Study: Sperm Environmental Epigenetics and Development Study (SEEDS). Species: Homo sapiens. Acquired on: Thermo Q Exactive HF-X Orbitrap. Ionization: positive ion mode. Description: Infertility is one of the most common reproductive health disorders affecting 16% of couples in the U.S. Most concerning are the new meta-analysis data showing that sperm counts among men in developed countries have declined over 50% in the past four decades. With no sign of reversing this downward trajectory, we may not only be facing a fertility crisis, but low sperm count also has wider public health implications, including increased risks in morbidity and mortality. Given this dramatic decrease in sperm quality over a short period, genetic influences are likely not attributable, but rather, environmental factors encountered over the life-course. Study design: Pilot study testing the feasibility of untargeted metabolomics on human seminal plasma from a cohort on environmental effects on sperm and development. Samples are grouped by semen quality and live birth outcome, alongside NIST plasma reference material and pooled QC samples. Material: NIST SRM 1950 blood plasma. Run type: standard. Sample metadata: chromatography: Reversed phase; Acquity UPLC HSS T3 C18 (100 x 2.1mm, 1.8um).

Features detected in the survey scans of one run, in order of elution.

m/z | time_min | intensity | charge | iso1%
105.1104 | 10.92 | 2.0e5 | - | -
146.0031 | 10.92 | 2.0e5 | - | -
139.0835 | 10.92 | 1.8e5 | - | -
121.0649 | 10.94 | 2.0e5 | - | -
125.0711 | 10.94 | 1.8e5 | - | -
176.1282 | 10.94 | 1.7e5 | - | -
190.0387 | 10.94 | 1.6e5 | - | -
151.0753 | 10.97 | 4.2e6 | - | -
367.2090 | 10.97 | 6.3e5 | - | -
129.0659 | 10.97 | 1.7e5 | - | -
236.1620 | 10.99 | 2.3e6 | - | -
268.1881 | 10.99 | 1.8e6 | - | -
214.1801 | 10.99 | 1.7e6 | - | -
163.0754 | 11.02 | 1.1e6 | - | -
105.0336 | 11.02 | 2.4e5 | - | -
279.1562 | 11.04 | 5.8e5 | - | -
294.9198 | 11.04 | 2.6e5 | - | -
179.1043 | 11.07 | 3.2e6 | - | -
157.1224 | 11.07 | 1.2e6 | - | -
143.0338 | 11.07 | 4.2e5 | - | -
167.1058 | 11.07 | 2.3e5 | - | -
88.9532 | 11.07 | 2.3e5 | - | -
118.0944 | 11.07 | 1.8e5 | - | -
127.0867 | 11.07 | 1.7e5 | - | -
103.9781 | 11.09 | 1.9e6 | - | -
194.0076 | 11.09 | 1.7e6 | - | -
116.9841 | 11.09 | 1.2e6 | - | -
336.9309 | 11.09 | 2.1e5 | - | -
160.9488 | 11.09 | 1.9e5 | - | -
253.1045 | 11.09 | 1.8e5 | - | -
258.9881 | 11.09 | 1.8e5 | - | -
129.0303 | 11.12 | 6.1e6 | - | -
193.0385 | 11.12 | 2.2e6 | - | -
197.1149 | 11.12 | 9.5e5 | - | -
149.0092 | 11.12 | 8.4e5 | - | -
239.1281 | 11.12 | 4.4e5 | - | -
225.1460 | 11.15 | 2.9e5 | - | -
166.9807 | 11.15 | 2.9e5 | - | -
166.0617 | 11.15 | 2.2e5 | - | -
195.9979 | 11.15 | 2.0e5 | - | -
156.0997 | 11.15 | 1.6e5 | - | -
237.1461 | 11.17 | 5.9e6 | - | -
245.0785 | 11.17 | 4.8e6 | - | -
223.0955 | 11.17 | 1.1e6 | - | -
164.9805 | 11.17 | 1.1e6 | - | -
149.0089 | 11.17 | 9.2e5 | - | -
139.0698 | 11.17 | 6.7e5 | - | -
141.0907 | 11.17 | 2.9e5 | - | -
154.1227 | 11.17 | 2.9e5 | - | -
151.0016 | 11.17 | 2.1e5 | - | -
163.0391 | 11.20 | 1.7e6 | - | -
227.9747 | 11.20 | 9.6e5 | - | -
169.1202 | 11.20 | 7.5e5 | - | -
145.0496 | 11.20 | 7.5e5 | - | -
110.0602 | 11.20 | 2.8e5 | - | -
148.8982 | 11.20 | 2.6e5 | - | -
138.9702 | 11.20 | 2.2e5 | - | -
116.9884 | 11.22 | 5.0e5 | - | -
143.0338 | 11.22 | 4.1e5 | - | -
161.0962 | 11.22 | 2.7e5 | - | -
209.1537 | 11.25 | 1.7e6 | - | -
249.1460 | 11.25 | 4.6e5 | - | -
156.0329 | 11.25 | 2.0e5 | - | -
84.9597 | 11.28 | 8.9e6 | - | -
118.1250 | 11.28 | 2.6e5 | - | -
163.9807 | 11.28 | 1.9e5 | - | -
213.1461 | 11.30 | 6.7e6 | 1 | 10
239.1253 | 11.30 | 1.7e6 | - | -
209.1148 | 11.30 | 1.6e6 | - | -
169.1224 | 11.30 | 7.0e5 | - | -
143.0340 | 11.30 | 4.5e5 | - | -
147.1197 | 11.30 | 4.4e5 | - | -
167.1065 | 11.30 | 3.3e5 | - | -
136.1123 | 11.30 | 2.4e5 | - | -
151.1119 | 11.30 | 2.2e5 | - | -
350.9828 | 11.30 | 2.1e5 | - | -
214.9669 | 11.30 | 2.0e5 | - | -
91.9565 | 11.30 | 2.0e5 | - | -
176.1282 | 11.30 | 1.9e5 | - | -
137.0576 | 11.30 | 1.6e5 | - | -
221.1512 | 11.33 | 1.2e6 | - | -
260.0009 | 11.33 | 1.0e6 | - | -
126.9816 | 11.33 | 5.4e5 | - | -
164.9906 | 11.33 | 4.5e5 | - | -
138.9518 | 11.33 | 2.2e5 | - | -
391.2843 | 11.33 | 2.2e5 | - | -
140.9805 | 11.33 | 2.0e5 | - | -
123.9931 | 11.33 | 1.9e5 | - | -
133.1013 | 11.33 | 1.9e5 | - | -
177.0547 | 11.35 | 2.5e6 | - | -
163.0391 | 11.35 | 2.1e6 | - | -
223.0960 | 11.35 | 1.6e6 | - | -
181.0495 | 11.35 | 1.6e6 | - | -
217.1799 | 11.35 | 1.2e6 | - | -
193.1225 | 11.35 | 2.6e5 | - | -
167.0315 | 11.35 | 1.9e5 | - | -
84.9597 | 11.38 | 8.7e6 | - | -
92.0424 | 11.38 | 2.7e5 | - | -
367.2092 | 11.38 | 2.5e5 | - | -
189.0436 | 11.38 | 2.2e5 | - | -
